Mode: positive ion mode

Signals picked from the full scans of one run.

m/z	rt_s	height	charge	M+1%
140.994	220	5.9e1	-	-
353.135	221	3.9e1	-	-
742.227	223	6.1e2	-	-
595.166	223	2.9e2	-	-
433.111	223	2.6e2	-	-
111.018	223	4.4e1	-	-
113.966	223	2.7e1	-	-
128.953	223	2.1e1	-	-
139.987	224	3.3e1	-	-
125.966	224	2.8e1	-	-
385.116	228	3.0e1	-	-
207.058	229	1.1e3	-	-
225.074	229	9.7e2	1	17
829.172	229	4.1e2	-	-
667.116	229	3.2e2	-	-
208.071	229	2.4e2	-	-
664.108	229	2.1e2	-	-
489.054	229	1.7e2	1	21
669.117	229	1.6e2	-	-
176.970	229	1.6e2	-	-
387.124	229	1.3e2	-	-
236.992	229	1.1e2	-	-
224.069	229	8.2e1	-	-
495.001	229	8.1e1	-	-
418.169	229	6.1e1	-	-
145.049	229	5.0e1	-	-
175.040	229	4.7e1	-	-
141.959	232	4.8e1	-	-
140.990	233	5.9e1	-	-
237.070	235	2.2e2	-	-
334.024	235	3.8e1	-	-
633.187	235	2.9e1	-	-
207.064	236	3.6e2	-	-
404.153	237	6.3e2	-	-
225.075	237	5.2e2	-	-
386.120	237	1.2e2	-	-
236.992	237	8.7e1	-	-
145.048	237	6.1e1	-	-
178.972	237	4.6e1	-	-
223.058	237	4.3e1	-	-
127.040	237	2.5e1	-	-
489.058	238	1.1e2	-	-
207.138	239	1.6e2	-	-
373.122	240	3.5e1	-	-
182.963	244	2.2e1	-	-
757.224	245	8.0e1	-	-
158.964	245	7.2e1	-	-
757.209	246	5.4e1	-	-
1344.354	248	2.3e1	-	-
145.955	251	6.7e1	-	-
741.218	251	6.7e1	-	-
140.994	251	5.8e1	-	-
236.184	254	3.6e2	-	-
160.075	254	6.7e1	-	-
699.106	254	4.3e1	-	-
595.164	255	1.9e3	1	32
433.114	255	1.4e2	-	-
379.055	255	5.9e1	-	-
127.040	255	3.5e1	-	-
176.969	255	3.0e1	-	-
133.975	257	3.5e1	-	-
154.965	258	2.9e1	-	-
141.960	259	5.4e1	-	-
114.964	259	2.4e1	-	-
111.019	259	2.3e1	-	-
140.990	260	7.3e1	-	-
178.991	260	2.8e1	-	-
742.229	260	2.3e1	-	-
139.990	262	2.8e1	-	-
140.955	266	4.7e1	-	-
160.075	270	6.2e2	-	-
534.997	270	4.6e2	-	-
237.070	270	2.7e2	-	-
536.994	270	2.6e2	-	-
455.042	270	8.0e1	-	-
207.061	270	2.8e1	-	-
145.051	270	2.4e1	-	-
140.994	274	4.8e1	-	-
579.168	275	2.6e3	1	32
433.111	275	8.2e2	-	-
571.085	275	8.4e1	-	-
503.190	278	6.4e1	-	-
139.987	278	3.5e1	-	-
128.953	278	2.5e1	-	-
186.967	279	6.0e1	-	-
101.010	281	3.3e1	-	-
558.283	283	5.2e1	-	-
238.037	286	5.4e1	-	-
355.119	287	3.6e1	-	-
125.964	287	3.0e1	-	-
224.068	289	2.2e1	-	-
1075.159	292	3.1e2	-	-
735.083	292	2.3e2	1	43
815.155	293	1.2e3	1	37
737.086	293	1.1e3	1	32
1077.170	293	1.1e3	1	54
436.179	293	7.1e2	-	-
647.125	293	5.8e2	-	-
340.077	293	4.9e2	-	-
208.072	293	4.0e2	-	-
341.084	293	2.9e2	1	23
353.017	293	2.3e2	-	-
175.038	293	2.3e2	1	14
231.975	293	1.8e2	-	-
681.161	293	9.5e1	-	-
679.145	293	9.0e1	-	-
233.971	293	8.2e1	-	-
440.026	293	7.3e1	1	25
649.122	293	5.4e1	-	-
147.045	293	5.4e1	-	-
439.035	293	5.2e1	-	-
776.088	293	5.0e1	-	-
350.011	293	4.3e1	-	-
733.084	293	2.3e1	-	-
365.170	294	8.6e1	-	-
179.070	294	4.2e1	-	-
207.062	296	7.4e2	-	-
437.008	296	3.4e1	-	-
737.086	297	1.4e3	1	37
397.005	297	7.6e2	-	-
358.113	297	5.0e2	-	-
531.028	297	2.6e2	-	-
730.088	297	2.2e2	-	-
698.191	297	2.0e2	-	-
339.070	297	1.6e2	-	-
436.018	297	1.4e2	-	-
395.003	297	1.2e2	-	-
533.025	297	1.2e2	-	-
736.086	297	1.1e2	-	-
703.146	297	9.9e1	-	-
400.010	297	8.0e1	-	-
342.090	297	5.9e1	-	-
363.063	297	5.3e1	-	-
401.001	297	5.2e1	-	-
1130.096	297	3.9e1	-	-
386.142	297	3.3e1	-	-
486.974	297	3.2e1	-	-
399.001	298	2.9e2	-	-
435.029	298	1.6e2	-	-
468.961	298	3.2e1	-	-
178.035	299	1.5e2	-	-
133.979	299	2.7e1	-	-
113.965	300	4.8e1	-	-
142.991	300	2.6e1	-	-
140.994	302	5.4e1	-	-
137.964	302	4.4e1	-	-
191.146	306	3.5e1	-	-
182.960	306	2.3e1	-	-
141.960	307	4.5e1	-	-
101.968	307	2.7e1	-	-
128.950	307	2.1e1	-	-
135.972	310	2.5e1	-	-
140.991	312	5.8e1	-	-
125.964	313	2.9e1	-	-
182.964	317	2.4e1	-	-
125.966	321	2.9e1	-	-
178.991	323	2.4e1	-	-
575.175	324	6.0e2	1	29
207.065	324	1.3e2	-	-
592.181	324	1.0e2	-	-
443.047	324	9.9e1	-	-
111.018	326	7.1e1	-	-
112.016	326	2.2e1	-	-
141.958	329	4.6e1	-	-
130.971	330	2.3e1	-	-
142.991	330	2.2e1	-	-
133.974	335	3.4e1	-	-
108.962	335	2.5e1	-	-
145.955	340	6.8e1	-	-
576.172	341	3.9e1	-	-
575.176	342	9.6e1	-	-
154.968	342	3.5e1	-	-
777.340	342	2.7e1	-	-
100.961	342	2.2e1	-	-
141.960	343	5.6e1	-	-
369.115	344	1.3e3	1	23
207.065	344	2.8e2	-	-
443.049	344	1.6e2	-	-
351.110	344	1.4e2	-	-
111.018	344	7.9e1	-	-
593.178	344	6.7e1	-	-
646.100	344	6.3e1	-	-
112.017	344	2.8e1	-	-
695.111	345	1.1e2	-	-
138.980	350	6.6e1	-	-
191.145	350	3.1e1	-	-
439.192	350	2.8e1	-	-
101.009	351	3.7e1	-	-
154.965	355	3.1e1	-	-
125.965	358	3.8e1	-	-
369.116	359	2.9e2	-	-
207.066	359	9.9e1	-	-
443.047	359	6.2e1	-	-
154.970	359	3.1e1	-	-
117.960	364	9.6e1	-	-
610.212	364	5.4e1	-	-
543.206	367	3.3e1	-	-
186.958	368	4.1e1	-	-
893.211	368	2.3e1	-	-
535.177	369	5.8e1	1	44
517.170	370	9.1e1	1	38
575.178	370	5.6e1	-	-
184.985	370	4.8e1	-	-
592.172	371	3.4e1	-	-
808.301	371	3.3e1	-	-
207.066	372	1.1e2	-	-
695.116	372	2.6e1	-	-
182.963	376	2.5e1	-	-
101.966	378	4.8e1	-	-
135.970	380	2.2e1	-	-
543.211	381	6.1e1	-	-
187.929	381	2.5e1	-	-
408.994	381	2.3e1	-	-
154.968	382	3.1e1	-	-
100.959	383	2.4e1	-	-
133.975	385	4.9e1	-	-
139.988	385	3.6e1	-	-
158.962	389	9.1e1	-	-
517.168	391	2.5e1	-	-
128.951	395	2.1e1	-	-
829.307	399	2.1e1	-	-
145.956	400	6.2e1	-	-
111.018	400	6.0e1	-	-
137.965	401	5.9e1	-	-
140.953	409	5.4e1	-	-
140.993	411	6.1e1	-	-
125.967	414	3.2e1	-	-
182.966	416	2.2e1	-	-
184.986	422	5.9e1	-	-
154.968	422	3.2e1	-	-
139.987	424	4.2e1	-	-
114.964	425	2.6e1	-	-
201.048	429	1.3e2	-	-
115.964	430	1.9e2	-	-
186.967	432	5.9e1	-	-
154.970	432	2.8e1	-	-
125.965	438	3.7e1	-	-
182.963	439	2.7e1	-	-
140.992	440	6.0e1	-	-
101.010	440	3.8e1	-	-
145.955	442	6.1e1	-	-
186.959	442	5.2e1	-	-
130.970	442	2.1e1	-	-
226.178	444	2.3e1	-	-
137.965	446	4.8e1	-	-
184.984	446	4.4e1	-	-
141.960	451	5.5e1	-	-
184.988	451	5.1e1	-	-
243.885	452	2.3e1	-	-
154.965	453	3.1e1	-	-
140.955	465	5.4e1	-	-
141.962	465	5.2e1	-	-
140.993	468	5.6e1	-	-
139.989	468	4.0e1	-	-
112.017	468	2.3e1	-	-
142.986	472	2.5e1	-	-
109.968	472	2.2e1	-	-
111.018	473	1.0e2	-	-
184.986	474	5.9e1	-	-
154.969	474	3.0e1	-	-
140.991	478	5.7e1	-	-
114.967	480	2.5e1	-	-
141.957	481	4.6e1	-	-
100.964	482	2.3e1	-	-
408.990	482	2.2e1	-	-
140.954	483	4.4e1	-	-
125.965	484	3.3e1	-	-
142.988	484	2.5e1	-	-
187.926	487	2.9e1	-	-
243.885	487	2.2e1	-	-
141.959	488	4.8e1	-	-
138.979	492	6.9e1	-	-
228.197	494	4.9e1	-	-
228.194	495	5.3e1	-	-
154.966	495	2.7e1	-	-
181.125	497	3.0e1	-	-
182.961	499	2.5e1	-	-
135.970	500	2.7e1	-	-
140.994	501	5.6e1	-	-
100.508	502	2.7e2	-	-
111.018	502	7.9e1	-	-
145.955	502	5.8e1	-	-
112.016	502	2.8e1	-	-
143.960	504	1.3e2	-	-
154.967	505	3.3e1	-	-
243.888	509	2.3e1	-	-
187.927	510	2.6e1	-	-
140.994	512	5.2e1	-	-
142.989	514	3.4e1	-	-
554.248	518	4.1e1	1	38
140.953	521	5.1e1	-	-
141.960	525	5.6e1	-	-
243.888	526	2.4e1	-	-
113.964	534	6.8e1	-	-
140.990	535	5.4e1	-	-
100.958	536	2.3e1	-	-
187.925	537	3.2e1	-	-
418.222	539	1.7e2	-	-
267.124	539	5.4e1	-	-
432.242	539	4.5e1	-	-
486.096	539	3.3e1	-	-
325.040	539	3.2e1	-	-
121.065	540	1.5e2	1	13
475.254	540	3.6e1	-	-
425.135	540	2.3e1	-	-
140.994	544	4.5e1	-	-
489.262	544	3.0e1	-	-
409.161	544	2.6e1	-	-
491.100	546	5.9e1	-	-
474.248	547	1.5e2	-	-
466.222	547	1.3e2	-	-
404.204	547	1.2e2	-	-
105.070	547	9.6e1	-	-
369.171	547	3.7e1	-	-
222.050	547	3.4e1	2	24
387.177	548	8.6e2	1	28
323.043	548	7.5e1	-	-
488.261	548	5.3e1	-	-
790.381	548	3.9e1	-	-
490.106	548	3.7e1	-	-
281.100	548	3.0e1	-	-
267.120	549	5.8e1	-	-
419.227	549	4.4e1	-	-
432.237	549	3.4e1	-	-
154.969	550	3.3e1	-	-
471.251	550	2.5e1	-	-
475.256	551	3.4e1	-	-
137.965	552	4.2e1	-	-
140.994	553	4.8e1	-	-
186.986	553	2.7e1	-	-
111.018	555	9.1e1	-	-
101.508	555	4.7e1	-	-
125.964	555	2.6e1	-	-
288.289	556	3.4e1	-	-
184.984	557	5.0e1	-	-
101.963	558	2.9e1	-	-
135.972	559	2.4e1	-	-
125.967	564	2.7e1	-	-
141.962	566	5.4e1	-	-
114.966	566	2.8e1	-	-
139.991	567	3.3e1	-	-
133.976	569	5.0e1	-	-
243.884	572	2.5e1	-	-
140.991	576	5.7e1	-	-
112.016	581	3.8e1	-	-
139.987	582	3.2e1	-	-
182.965	583	2.8e1	-	-
178.993	583	2.3e1	-	-
243.882	586	3.0e1	-	-
142.988	588	2.4e1	-	-
145.956	589	5.5e1	-	-
139.990	595	4.0e1	-	-
137.963	599	3.2e1	-	-
187.925	601	2.6e1	-	-
141.960	602	5.5e1	-	-
111.019	603	1.1e2	-	-
137.965	605	3.4e1	-	-
140.954	606	3.2e1	-	-
191.178	606	2.2e1	-	-
140.994	607	4.2e1	-	-
142.989	610	2.4e1	-	-
184.986	613	6.1e1	-	-
112.016	616	5.9e1	-	-
182.963	618	2.7e1	-	-
145.955	620	5.5e1	-	-
243.883	625	3.3e1	-	-
181.124	626	3.5e1	-	-
141.960	627	5.3e1	-	-
140.991	629	5.7e1	-	-
141.958	629	4.5e1	-	-
213.148	629	2.8e1	-	-
154.966	630	2.3e1	-	-
139.988	631	3.7e1	-	-
137.966	631	3.1e1	-	-
187.923	638	2.5e1	-	-
112.016	640	4.5e1	-	-
243.887	640	2.8e1	-	-
184.987	641	4.9e1	-	-
140.949	641	2.4e1	-	-
153.961	647	2.2e1	-	-
135.971	648	2.4e1	-	-
243.883	649	3.4e1	-	-
101.968	650	3.5e1	-	-
187.928	650	2.2e1	-	-
243.888	652	2.7e1	-	-
142.990	655	2.5e1	-	-
137.964	660	2.8e1	-	-
140.992	661	4.6e1	-	-
243.886	664	3.0e1	-	-
140.952	665	2.3e1	-	-
111.018	670	1.4e2	-	-
112.016	670	4.7e1	-	-
186.982	670	3.2e1	-	-
139.989	682	3.7e1	-	-
112.015	686	5.3e1	-	-
243.884	688	3.3e1	-	-
182.963	689	2.1e1	-	-
140.996	690	3.6e1	-	-
141.959	691	3.4e1	-	-
145.956	695	5.9e1	-	-
